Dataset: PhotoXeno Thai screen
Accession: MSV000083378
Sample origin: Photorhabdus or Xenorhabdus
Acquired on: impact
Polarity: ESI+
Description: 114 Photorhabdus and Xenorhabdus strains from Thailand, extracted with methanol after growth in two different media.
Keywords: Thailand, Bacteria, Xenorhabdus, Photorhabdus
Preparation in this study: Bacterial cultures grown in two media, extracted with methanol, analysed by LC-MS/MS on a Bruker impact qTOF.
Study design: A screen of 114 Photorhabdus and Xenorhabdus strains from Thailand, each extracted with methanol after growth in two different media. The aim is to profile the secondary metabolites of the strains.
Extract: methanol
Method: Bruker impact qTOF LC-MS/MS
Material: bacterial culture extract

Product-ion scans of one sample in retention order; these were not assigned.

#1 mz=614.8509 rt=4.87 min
(614.8527, 27)
(613.3342, 4)
(612.3191, 25)
(611.4001, 10)
(611.3144, 100)
(610.3105, 70)
(609.3100, 4)
(607.8416, 4)
(607.3458, 15)
(606.8396, 35)
(606.3408, 62)
(606.1964, 4)
(597.8299, 4)
(585.3494, 6)
(584.8466, 20)
(584.3456, 21)
(576.3358, 5)
(575.8370, 6)
(457.2504, 3)
(445.2346, 6)
(436.7209, 4)
(408.7388, 4)
(379.7449, 4)
(379.2409, 6)
(374.1748, 5)
(326.2089, 14)
(256.1739, 4)
(255.1714, 14)
(245.1300, 7)
(242.1528, 3)
(241.1533, 5)
(227.1749, 4)
(204.1250, 4)
(188.0922, 5)
(136.0604, 7)
(128.0694, 3)

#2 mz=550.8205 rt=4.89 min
(547.3317, 2)
(360.1926, 2)
(334.7606, 2)
(309.1915, 3)
(263.1416, 2)
(221.1389, 8)
(178.1151, 3)
(177.1122, 28)
(175.0956, 3)
(134.0887, 12)
(133.0853, 100)
(131.0692, 5)
(114.0907, 3)

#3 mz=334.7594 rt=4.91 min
(334.7627, 12)
(327.2481, 7)
(326.2451, 39)
(230.1975, 16)
(227.1758, 2)
(214.1639, 5)
(213.1606, 44)
(196.1336, 2)
(188.1758, 3)
(186.1680, 4)
(185.1648, 37)
(143.0891, 6)
(142.0857, 82)
(131.1285, 5)
(115.0937, 7)
(114.0904, 100)
(100.0746, 5)

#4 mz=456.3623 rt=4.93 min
(456.3658, 100)
(344.2843, 10)
(343.2818, 55)
(335.7652, 4)
(335.2629, 12)
(334.7646, 35)
(326.2493, 17)
(235.1076, 6)
(231.1975, 4)
(230.2001, 12)
(221.0950, 5)
(214.1720, 4)
(213.1612, 20)
(196.1352, 3)
(188.0721, 4)
(185.1661, 14)
(185.0702, 4)
(175.1102, 5)
(166.0850, 5)
(159.0912, 4)
(156.0813, 4)
(146.0809, 3)
(143.0891, 7)
(142.0858, 70)
(137.0944, 4)
(137.0400, 4)
(136.1131, 4)
(136.0758, 7)
(132.0789, 5)
(120.0804, 4)
(116.0691, 4)
(115.0947, 7)
(114.0904, 100)
(104.0511, 5)
(100.0732, 5)
(98.0593, 4)

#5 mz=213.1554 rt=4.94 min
(211.1436, 52)
(202.0773, 11)
(201.1408, 14)
(192.0683, 11)
(183.1479, 15)
(176.1332, 11)
(173.0615, 11)
(171.0248, 13)
(167.1066, 18)
(167.0678, 11)
(157.0615, 12)
(156.0767, 18)
(155.1162, 16)
(154.1161, 11)
(154.0747, 49)
(139.1278, 10)
(138.1274, 45)
(138.0377, 10)
(137.0857, 14)
(137.0686, 13)
(135.0962, 12)
(132.0535, 11)
(130.0972, 21)
(129.0676, 17)
(127.0875, 16)
(127.0196, 14)
(124.0124, 14)
(121.0283, 22)
(117.0685, 20)
(115.0927, 11)
(114.0900, 54)
(111.9691, 11)
(107.0617, 11)
(105.0512, 13)
(98.0587, 100)
(97.0752, 12)

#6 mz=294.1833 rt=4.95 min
(288.2021, 4)
(271.1828, 4)
(270.1924, 7)
(254.1688, 3)
(253.1658, 17)
(242.1977, 3)
(230.1966, 2)
(225.1705, 5)
(220.0894, 3)
(211.1436, 3)
(205.0968, 4)
(188.0707, 15)
(185.1030, 6)
(175.0760, 8)
(170.0610, 3)
(159.0914, 11)
(158.0839, 3)
(157.1082, 2)
(157.0647, 8)
(146.0586, 7)
(144.0796, 3)
(134.0699, 3)
(133.0642, 26)
(132.0806, 3)
(131.0478, 6)
(130.0695, 8)
(129.0693, 100)
(128.1073, 3)
(122.0262, 12)
(120.0803, 3)
(115.0870, 4)
(115.0535, 7)
(114.0902, 5)
(112.0868, 5)
(105.0003, 2)
(100.1106, 7)

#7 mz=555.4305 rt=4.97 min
(555.4325, 100)
(552.2368, 6)
(472.2280, 7)
(456.3593, 7)
(366.6880, 5)
(360.1928, 6)
(343.2807, 23)
(335.2621, 17)
(334.7639, 18)
(327.2481, 5)
(326.2437, 32)
(312.2050, 6)
(312.1181, 9)
(310.2162, 6)
(299.0677, 6)
(284.1519, 5)
(230.1948, 6)
(226.1190, 6)
(220.0876, 6)
(213.1607, 35)
(201.1062, 6)
(185.1662, 14)
(177.0519, 8)
(175.0737, 5)
(167.1176, 6)
(143.0880, 12)
(142.0858, 62)
(136.0751, 8)
(128.1090, 6)
(126.0537, 9)
(122.0688, 6)
(116.0715, 7)
(114.0902, 87)
(110.0675, 6)
(104.0509, 6)
(96.0576, 6)

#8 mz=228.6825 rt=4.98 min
(218.0663, 23)
(213.1708, 30)
(212.1042, 23)
(211.0754, 24)
(208.0987, 25)
(197.1581, 23)
(189.1362, 30)
(187.0915, 26)
(186.0512, 23)
(181.0955, 100)
(181.0432, 27)
(178.1043, 22)
(174.0749, 22)
(159.0949, 32)
(156.9842, 29)
(154.0486, 30)
(153.0995, 37)
(151.1217, 49)
(148.1123, 29)
(145.9279, 32)
(144.1111, 34)
(143.0764, 23)
(142.0947, 25)
(133.0655, 23)
(131.0500, 38)
(128.9520, 32)
(125.0705, 56)
(124.9701, 30)
(124.0748, 22)
(120.0437, 32)
(118.9745, 23)
(116.0377, 22)
(106.0641, 25)
(105.0323, 49)
(97.9898, 25)
(97.9674, 23)

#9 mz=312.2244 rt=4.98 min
(283.1719, 15)
(270.2083, 17)
(260.1106, 23)
(185.1662, 16)
(180.9967, 14)
(176.1414, 15)
(173.0703, 15)
(164.0697, 31)
(162.9842, 24)
(154.9818, 18)
(153.0763, 18)
(142.0977, 15)
(142.0852, 29)
(136.9732, 100)
(136.0734, 27)
(134.9559, 21)
(134.0243, 25)
(132.0794, 32)
(131.0501, 80)
(130.0663, 24)
(129.0995, 17)
(122.0661, 17)
(121.0785, 15)
(121.0275, 20)
(120.0794, 84)
(115.0954, 16)
(115.0549, 23)
(114.0900, 71)
(111.0422, 29)
(109.0635, 14)
(104.0500, 20)
(103.0545, 51)
(102.0556, 14)
(100.0504, 29)
(99.0418, 62)
(95.0464, 27)

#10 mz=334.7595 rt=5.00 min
(334.7631, 19)
(327.2485, 9)
(326.2450, 49)
(240.1818, 2)
(231.2006, 2)
(230.1976, 18)
(227.1754, 2)
(214.1637, 6)
(213.1605, 52)
(196.1336, 2)
(188.1757, 3)
(186.1681, 5)
(185.1647, 45)
(143.0891, 7)
(142.0857, 87)
(131.1286, 5)
(115.0937, 6)
(114.0904, 100)
(100.0746, 5)

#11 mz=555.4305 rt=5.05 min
(555.4302, 41)
(525.0793, 15)
(507.2614, 14)
(482.3291, 24)
(401.0507, 17)
(400.0526, 28)
(399.0500, 100)
(383.2598, 14)
(360.1822, 20)
(339.0558, 17)
(327.1339, 19)
(293.0462, 14)
(265.0353, 14)
(263.1399, 17)
(262.0761, 19)
(247.1593, 20)
(247.1093, 57)
(245.0993, 14)
(229.1536, 21)
(213.1588, 19)
(211.1498, 21)
(203.0819, 14)
(177.0316, 58)
(173.0712, 17)
(173.0433, 41)
(169.1334, 18)
(157.0646, 20)
(155.0808, 14)
(142.0939, 15)
(136.0748, 25)
(133.0652, 17)
(129.0990, 21)
(128.0693, 13)
(120.0822, 29)
(114.0907, 20)
(104.0519, 20)

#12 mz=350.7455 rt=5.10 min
(350.7488, 16)
(344.2840, 10)
(343.2816, 52)
(327.2511, 2)
(326.2482, 7)
(245.1322, 11)
(230.1976, 10)
(218.1397, 3)
(217.1367, 29)
(213.1621, 14)
(185.1649, 7)
(174.0583, 2)
(173.0412, 2)
(169.1334, 3)
(143.0891, 2)
(142.0856, 38)
(131.1276, 2)
(120.0635, 3)
(119.0704, 7)
(118.0675, 100)
(115.0934, 3)
(114.0904, 39)

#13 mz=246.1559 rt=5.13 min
(230.1538, 13)
(188.1066, 2)
(131.0853, 6)
(129.0700, 3)
(118.0727, 9)
(117.0689, 100)
(116.0594, 2)
(115.0535, 21)
(98.0585, 3)

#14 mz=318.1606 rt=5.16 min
(243.1034, 13)
(233.0746, 8)
(227.0095, 10)
(205.0963, 21)
(189.0767, 13)
(188.0707, 100)
(180.9819, 8)
(177.1125, 8)
(170.0601, 12)
(162.9751, 7)
(161.0688, 6)
(159.0917, 26)
(159.0431, 7)
(146.0598, 52)
(144.0807, 24)
(142.0888, 9)
(141.1013, 7)
(133.0845, 56)
(133.0314, 7)
(132.0798, 17)
(130.0948, 6)
(130.0633, 10)
(128.1042, 6)
(126.1025, 9)
(124.0799, 12)
(119.0697, 6)
(118.0648, 6)
(117.0678, 6)
(115.0749, 8)
(114.0903, 18)
(107.0727, 9)
(105.0690, 10)
(105.0333, 7)
(103.0551, 6)
(102.0659, 56)
(100.1115, 14)

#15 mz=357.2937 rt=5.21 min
(343.2807, 7)
(340.2570, 6)
(262.1697, 9)
(245.1436, 5)
(227.1757, 8)
(220.0894, 7)
(217.1353, 2)
(213.1601, 8)
(199.1805, 8)
(185.1658, 6)
(175.0352, 2)
(174.0670, 3)
(174.0455, 4)
(173.0419, 18)
(156.1017, 8)
(155.0689, 2)
(143.0879, 3)
(142.0858, 45)
(134.0261, 5)
(133.0851, 5)
(132.0827, 5)
(131.1277, 4)
(128.1067, 21)
(128.0655, 2)
(122.0629, 3)
(118.0679, 12)
(115.0943, 4)
(114.0908, 100)
(111.0435, 4)
(104.0520, 7)
(101.1139, 3)
(100.1112, 51)
(100.0750, 2)
(99.0435, 7)

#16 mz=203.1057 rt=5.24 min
(192.0915, 9)
(189.0787, 7)
(165.0725, 10)
(157.0645, 14)
(156.0650, 7)
(155.0847, 14)
(155.0603, 23)
(151.0517, 8)
(146.0819, 7)
(142.0682, 7)
(141.0699, 27)
(136.0946, 9)
(135.9447, 10)
(135.0905, 100)
(131.0836, 11)
(129.0689, 17)
(128.9497, 16)
(128.0611, 26)
(127.0548, 11)
(120.0810, 14)
(119.0864, 6)
(119.0675, 12)
(118.0648, 79)
(117.0706, 21)
(117.0565, 28)
(115.0537, 17)
(114.0478, 9)
(113.0249, 9)
(109.0282, 6)
(109.0146, 7)
(108.0778, 8)
(107.0665, 12)
(107.0465, 7)
(107.0363, 7)
(106.0636, 79)
(105.0337, 9)

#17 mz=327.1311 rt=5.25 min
(279.0638, 12)
(277.0981, 13)
(240.0635, 15)
(233.0541, 12)
(232.0588, 13)
(231.0592, 59)
(230.0988, 27)
(229.0963, 34)
(227.1757, 12)
(224.0382, 19)
(213.0706, 19)
(212.0717, 45)
(210.1487, 11)
(204.0623, 18)
(196.0780, 11)
(191.0389, 12)
(186.0545, 11)
(185.1641, 20)
(184.0758, 14)
(175.0872, 18)
(172.0593, 13)
(156.1019, 12)
(152.9466, 28)
(146.0600, 21)
(142.0850, 37)
(134.9776, 23)
(134.0583, 18)
(130.0656, 19)
(128.1066, 65)
(128.0700, 13)
(120.0805, 20)
(115.0937, 29)
(115.0530, 11)
(114.0903, 100)
(101.1151, 14)
(100.1105, 84)

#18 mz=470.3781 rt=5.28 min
(470.3783, 76)
(433.1932, 19)
(411.9906, 16)
(373.1750, 21)
(360.1930, 98)
(357.2936, 23)
(341.7765, 34)
(323.1701, 19)
(294.0425, 17)
(281.0041, 35)
(279.1453, 19)
(267.0802, 17)
(263.1405, 100)
(250.1444, 30)
(232.1316, 23)
(216.1039, 17)
(215.1075, 30)
(212.1480, 19)
(211.1457, 47)
(189.1351, 17)
(183.1482, 69)
(178.1041, 16)
(162.0357, 16)
(157.0659, 29)
(151.0735, 17)
(149.0575, 21)
(142.0845, 33)
(142.0494, 24)
(136.0755, 30)
(136.0616, 27)
(134.0262, 27)
(128.1027, 15)
(128.0659, 16)
(126.0543, 38)
(114.0914, 38)
(98.0587, 28)

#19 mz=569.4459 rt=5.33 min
(457.2666, 30)
(405.2397, 25)
(369.2483, 22)
(360.1914, 20)
(310.2064, 21)
(285.1443, 27)
(284.1358, 53)
(283.1103, 54)
(271.1320, 24)
(270.1831, 31)
(266.0857, 47)
(263.1393, 27)
(229.1526, 21)
(211.1422, 37)
(197.1283, 30)
(188.0901, 58)
(185.1646, 32)
(183.1511, 22)
(173.1255, 27)
(160.0437, 62)
(157.0946, 21)
(157.0641, 28)
(156.1005, 23)
(155.0813, 29)
(150.0920, 27)
(147.0749, 39)
(136.0627, 46)
(134.0260, 50)
(130.0642, 25)
(128.0683, 35)
(120.0828, 29)
(107.0480, 44)
(104.0513, 100)
(98.9846, 20)
(97.0268, 40)
(95.0486, 24)

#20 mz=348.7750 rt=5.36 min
(348.7785, 12)
(347.2073, 6)
(344.2856, 8)
(343.2814, 45)
(340.2603, 7)
(326.2557, 3)
(241.1904, 6)
(230.1969, 11)
(228.1783, 2)
(227.1754, 13)
(213.1963, 4)
(213.1685, 7)
(199.1808, 13)
(188.1764, 2)
(185.1647, 5)
(156.1013, 16)
(143.0897, 3)
(142.0855, 30)
(128.1065, 23)
(115.0926, 2)
(114.0907, 34)
(101.1142, 7)
(100.1108, 100)

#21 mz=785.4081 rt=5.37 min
(785.4099, 100)
(782.4534, 1)
(781.4573, 1)
(780.4496, 1)
(764.4319, 1)
(348.0721, 2)
(293.1575, 1)
(178.1148, 1)
(177.1127, 1)
(136.0624, 2)
(133.0850, 4)
(131.0690, 1)
(111.0429, 1)
(99.0422, 1)

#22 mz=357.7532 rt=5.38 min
(357.7563, 17)
(344.2843, 4)
(343.2805, 23)
(340.2598, 4)
(326.2431, 5)
(259.1470, 3)
(245.1316, 8)
(244.2134, 5)
(231.1526, 4)
(230.1972, 5)
(227.1793, 5)
(220.0878, 5)
(218.1407, 3)
(217.1366, 25)
(213.1641, 4)
(199.1807, 4)
(199.1264, 2)
(185.1659, 3)
(177.1117, 17)
(156.1016, 7)
(155.0986, 9)
(146.0928, 7)
(142.0856, 33)
(134.0876, 3)
(133.0853, 54)
(131.1294, 3)
(128.1063, 9)
(124.0797, 25)
(120.0634, 5)
(119.0705, 9)
(118.0675, 100)
(114.0906, 31)
(111.0716, 4)
(102.0663, 29)
(101.1143, 4)
(100.1110, 29)

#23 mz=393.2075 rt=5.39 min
(393.2075, 25)
(391.1881, 24)
(384.7479, 22)
(379.2463, 18)
(376.2348, 34)
(374.1397, 28)
(364.2385, 20)
(363.7365, 35)
(271.1339, 34)
(270.1488, 18)
(266.1035, 18)
(243.0461, 31)
(239.1860, 23)
(233.1296, 35)
(230.1127, 18)
(229.0851, 52)
(217.1058, 22)
(216.1014, 64)
(204.0727, 19)
(177.1100, 17)
(174.0911, 23)
(173.0414, 19)
(166.0877, 24)
(159.0905, 61)
(157.0651, 49)
(156.1007, 33)
(149.0223, 72)
(133.0852, 100)
(132.0098, 31)
(130.0656, 20)
(128.1078, 27)
(126.0908, 80)
(112.0861, 31)
(105.0325, 26)
(99.0445, 34)
(97.0745, 17)

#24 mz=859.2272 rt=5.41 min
(859.2285, 5)
(540.0347, 8)
(410.0261, 5)
(350.0745, 2)
(349.0735, 12)
(348.0703, 100)
(137.0629, 3)
(136.0612, 75)
(126.0549, 2)
(97.0272, 2)

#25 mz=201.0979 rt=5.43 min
(201.1011, 86)
(199.1217, 6)
(197.1304, 12)
(190.0777, 12)
(189.0697, 11)
(173.1066, 8)
(167.0186, 6)
(158.0694, 11)
(157.0638, 48)
(156.0763, 8)
(155.0832, 13)
(155.0595, 30)
(154.0730, 27)
(153.0681, 12)
(144.0843, 7)
(141.1417, 8)
(141.0680, 11)
(140.1443, 8)
(131.0844, 7)
(130.0654, 16)
(129.0685, 60)
(128.9508, 8)
(128.0612, 100)
(127.0540, 8)
(123.0539, 44)
(117.0589, 7)
(116.9755, 14)
(116.0584, 11)
(115.0530, 39)
(109.0533, 8)
(105.0324, 11)
(103.0534, 14)
(102.0456, 14)
(98.0596, 16)
(96.0645, 6)
(95.0589, 71)

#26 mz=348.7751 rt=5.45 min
(348.7786, 19)
(344.2839, 4)
(343.2817, 21)
(341.2640, 4)
(340.2603, 21)
(326.2452, 7)
(244.2133, 7)
(241.1908, 4)
(230.1973, 7)
(228.1798, 3)
(227.1763, 19)
(213.1954, 3)
(213.1607, 14)
(199.1805, 16)
(185.1647, 14)
(157.1050, 2)
(156.1016, 27)
(143.0892, 3)
(142.0857, 35)
(131.1284, 3)
(129.1096, 3)
(128.1063, 32)
(115.0937, 2)
(114.0905, 44)
(101.1143, 6)
(100.1110, 100)
(100.0749, 2)

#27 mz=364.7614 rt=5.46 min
(364.7657, 13)
(361.2189, 3)
(357.2969, 8)
(355.2762, 3)
(354.2750, 8)
(343.2816, 3)
(341.2633, 3)
(340.2591, 11)
(262.1699, 9)
(245.1420, 5)
(241.1879, 3)
(227.1752, 9)
(213.1594, 6)
(200.1835, 3)
(199.1803, 14)
(185.1649, 8)
(177.1109, 3)
(157.1043, 4)
(156.1012, 28)
(142.0858, 15)
(133.0859, 9)
(129.1096, 3)
(128.1060, 33)
(124.0782, 3)
(118.0678, 11)
(114.0914, 13)
(102.0658, 4)
(101.1143, 7)
(100.1110, 100)

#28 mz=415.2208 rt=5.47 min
(393.2101, 9)
(391.1949, 21)
(375.2008, 7)
(347.1687, 9)
(331.1757, 7)
(321.2092, 14)
(317.0929, 8)
(305.1581, 15)
(287.1551, 7)
(261.1275, 8)
(252.1254, 14)
(230.1147, 20)
(208.1010, 14)
(205.0952, 7)
(201.0550, 8)
(197.1084, 9)
(188.1033, 8)
(188.0699, 11)
(182.0610, 8)
(177.1113, 33)
(166.0901, 11)
(160.0425, 7)
(155.0704, 13)
(149.0237, 50)
(148.0589, 8)
(144.0768, 13)
(134.0888, 12)
(134.0246, 11)
(133.0846, 100)
(129.0533, 8)
(128.0696, 8)
(122.0648, 7)
(120.0789, 9)
(111.0432, 32)
(99.0423, 22)

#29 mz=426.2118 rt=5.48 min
(426.2148, 100)
(424.2563, 6)
(423.7554, 8)
(423.7115, 2)
(423.2531, 21)
(423.2051, 3)
(422.7623, 6)
(422.2579, 9)
(415.2276, 3)
(372.1438, 3)
(349.0756, 4)
(348.0711, 38)
(330.2121, 3)
(329.2213, 2)
(326.2475, 2)
(302.1970, 6)
(284.1852, 5)
(250.1443, 3)
(236.1653, 5)
(224.1654, 2)
(215.1069, 3)
(188.0701, 3)
(177.1114, 2)
(152.0562, 10)
(147.1141, 2)
(144.0651, 28)
(137.0623, 3)
(136.0610, 44)
(133.0850, 8)
(126.0545, 22)
(123.1161, 3)
(123.0072, 2)
(111.0416, 3)
(99.0425, 2)
(97.0277, 3)
(96.0427, 9)

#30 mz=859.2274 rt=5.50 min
(859.2300, 5)
(540.0352, 8)
(410.0264, 4)
(350.0747, 3)
(349.0740, 12)
(348.0701, 100)
(137.0637, 3)
(136.0611, 72)

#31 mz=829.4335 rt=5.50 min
(829.4361, 100)
(717.2444, 4)
(688.5090, 6)
(607.2582, 4)
(531.2352, 4)
(507.7864, 3)
(503.5995, 4)
(486.2445, 4)
(471.2510, 5)
(458.2488, 5)
(456.2519, 9)
(455.2484, 76)
(439.2088, 4)
(413.2609, 4)
(394.2024, 5)
(374.2022, 6)
(359.1983, 6)
(358.1987, 14)
(356.2008, 4)
(348.0717, 9)
(337.0687, 4)
(324.1562, 4)
(299.0623, 3)
(269.0388, 4)
(261.1224, 11)
(243.1361, 4)
(233.1267, 7)
(204.0846, 3)
(183.1505, 4)
(157.0618, 6)
(156.0709, 5)
(140.0788, 4)
(136.0737, 10)
(133.0857, 9)
(126.0577, 4)
(98.0590, 4)

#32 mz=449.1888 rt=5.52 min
(445.7235, 20)
(445.2194, 48)
(435.2181, 18)
(423.1994, 12)
(391.1926, 16)
(349.1833, 11)
(310.0977, 9)
(304.1397, 9)
(303.1422, 9)
(298.0804, 14)
(297.0757, 100)
(279.0650, 18)
(261.1292, 10)
(243.0635, 13)
(202.0585, 13)
(201.0551, 96)
(176.1034, 10)
(159.0759, 32)
(157.0639, 19)
(150.0572, 10)
(144.0761, 18)
(133.0855, 48)
(129.1027, 9)
(111.0438, 13)
(105.0317, 13)
(104.0514, 43)
(100.1109, 9)
(99.0426, 31)

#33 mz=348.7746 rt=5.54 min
(348.7783, 14)
(343.2813, 6)
(341.2640, 3)
(340.2605, 19)
(326.2444, 3)
(244.2130, 8)
(227.1774, 11)
(213.1600, 12)
(199.1807, 8)
(185.1649, 11)
(156.1018, 9)
(142.0858, 21)
(131.1285, 2)
(128.1065, 16)
(114.0905, 24)
(101.1142, 6)
(100.1109, 100)

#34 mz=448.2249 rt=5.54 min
(448.2285, 100)
(446.2522, 1)
(446.2236, 1)
(445.7211, 2)
(445.2197, 4)
(438.1922, 1)
(437.7359, 1)
(437.2367, 3)
(379.2457, 1)
(318.1705, 1)
(298.0792, 2)
(297.0759, 10)
(296.1545, 1)
(274.1415, 1)
(252.1268, 1)
(201.0552, 1)
(177.1124, 1)
(176.1030, 1)
(166.0889, 1)
(159.0756, 1)
(150.0574, 2)
(144.0774, 1)
(133.0854, 3)
(111.0430, 1)
(104.0517, 2)
(99.0430, 1)

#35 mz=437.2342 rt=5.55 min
(437.2327, 32)
(435.2939, 9)
(435.2219, 17)
(404.2534, 11)
(393.2114, 8)
(391.1909, 16)
(361.1253, 12)
(349.1860, 13)
(305.1595, 14)
(303.1405, 8)
(296.1530, 8)
(287.1485, 8)
(274.1408, 21)
(263.1477, 11)
(252.1282, 20)
(230.1131, 21)
(226.0877, 9)
(219.1238, 8)
(208.1004, 16)
(188.1046, 8)
(185.1286, 16)
(177.1124, 31)
(166.0892, 20)
(166.0721, 8)
(165.0824, 8)
(158.0678, 17)
(157.0643, 85)
(155.0704, 11)
(144.0762, 19)
(134.0894, 8)
(133.0853, 100)
(131.0715, 9)
(129.0529, 8)
(122.0633, 10)
(111.0432, 31)
(99.0431, 31)

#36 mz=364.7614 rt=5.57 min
(364.7647, 17)
(358.3000, 8)
(358.2216, 3)
(357.2963, 33)
(354.2726, 4)
(343.2810, 12)
(340.2608, 5)
(291.0324, 2)
(259.1468, 7)
(245.1330, 4)
(244.2136, 5)
(232.1566, 2)
(231.1521, 19)
(230.1988, 3)
(227.1757, 14)
(217.1367, 10)
(213.1597, 3)
(199.1810, 5)
(188.0705, 3)
(185.1646, 3)
(173.0411, 7)
(156.1019, 9)
(155.0845, 3)
(143.0898, 2)
(142.0860, 22)
(134.0267, 11)
(131.1288, 3)
(128.1062, 12)
(120.0634, 4)
(119.0707, 6)
(118.0675, 100)
(114.0898, 17)
(101.1154, 3)
(100.1111, 53)

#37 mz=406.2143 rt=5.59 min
(406.2162, 5)
(243.1501, 2)
(221.1386, 7)
(199.1255, 8)
(177.1118, 36)
(175.0956, 2)
(168.1065, 3)
(157.0645, 3)
(155.0983, 31)
(146.0929, 12)
(141.0894, 3)
(137.0452, 3)
(134.0878, 5)
(133.0853, 100)
(131.0689, 4)
(124.0799, 33)
(111.0717, 7)
(102.0664, 40)

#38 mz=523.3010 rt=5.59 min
(523.3026, 18)
(521.2391, 26)
(521.1718, 26)
(520.2347, 72)
(509.2384, 22)
(508.2382, 22)
(502.2245, 9)
(388.2151, 15)
(357.3010, 8)
(355.7845, 11)
(352.9733, 21)
(352.1909, 8)
(350.9777, 64)
(339.1953, 11)
(329.1759, 10)
(304.9900, 12)
(291.0365, 8)
(288.0912, 24)
(260.0938, 9)
(257.1092, 7)
(255.0923, 9)
(251.0473, 25)
(247.1341, 20)
(245.1289, 7)
(199.0944, 9)
(177.1133, 10)
(160.0440, 8)
(156.1008, 10)
(146.0576, 10)
(135.0923, 8)
(134.0266, 100)
(133.0856, 47)
(133.0320, 26)
(132.1019, 15)
(122.0604, 11)
(99.0443, 8)

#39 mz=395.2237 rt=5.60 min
(393.2433, 72)
(391.8091, 11)
(391.3075, 20)
(357.2972, 21)
(356.2890, 22)
(355.7881, 47)
(344.2839, 13)
(343.2829, 22)
(327.2479, 33)
(326.2438, 100)
(307.2108, 42)
(300.2042, 14)
(276.0689, 11)
(271.1307, 14)
(230.1969, 11)
(227.1744, 20)
(213.1606, 70)
(213.1366, 9)
(205.0964, 12)
(199.1805, 16)
(188.1741, 11)
(188.0713, 14)
(186.1665, 11)
(185.1647, 47)
(183.0803, 43)
(159.0907, 18)
(158.0676, 16)
(157.0650, 75)
(156.1013, 17)
(155.0862, 18)
(147.0807, 13)
(142.0856, 57)
(128.1071, 14)
(121.0504, 34)
(114.0894, 43)
(100.1106, 42)

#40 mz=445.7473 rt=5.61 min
(302.1497, 19)
(298.0770, 3)
(297.0769, 4)
(261.1339, 3)
(245.1287, 6)
(243.1217, 4)
(221.1391, 4)
(215.1054, 8)
(211.1449, 5)
(205.0979, 4)
(188.0703, 9)
(177.1120, 23)
(175.0950, 5)
(173.0807, 4)
(166.0912, 14)
(159.0921, 6)
(155.0696, 20)
(144.0768, 15)
(137.0597, 4)
(136.0594, 4)
(134.0886, 4)
(133.0852, 100)
(131.0692, 10)
(129.0544, 12)
(125.0614, 5)
(124.0790, 8)
(122.0639, 25)
(120.0813, 5)
(115.0759, 4)
(113.0585, 9)
(111.0432, 35)
(109.0630, 5)
(102.0661, 7)
(100.0504, 14)
(99.0424, 40)
(95.0482, 7)
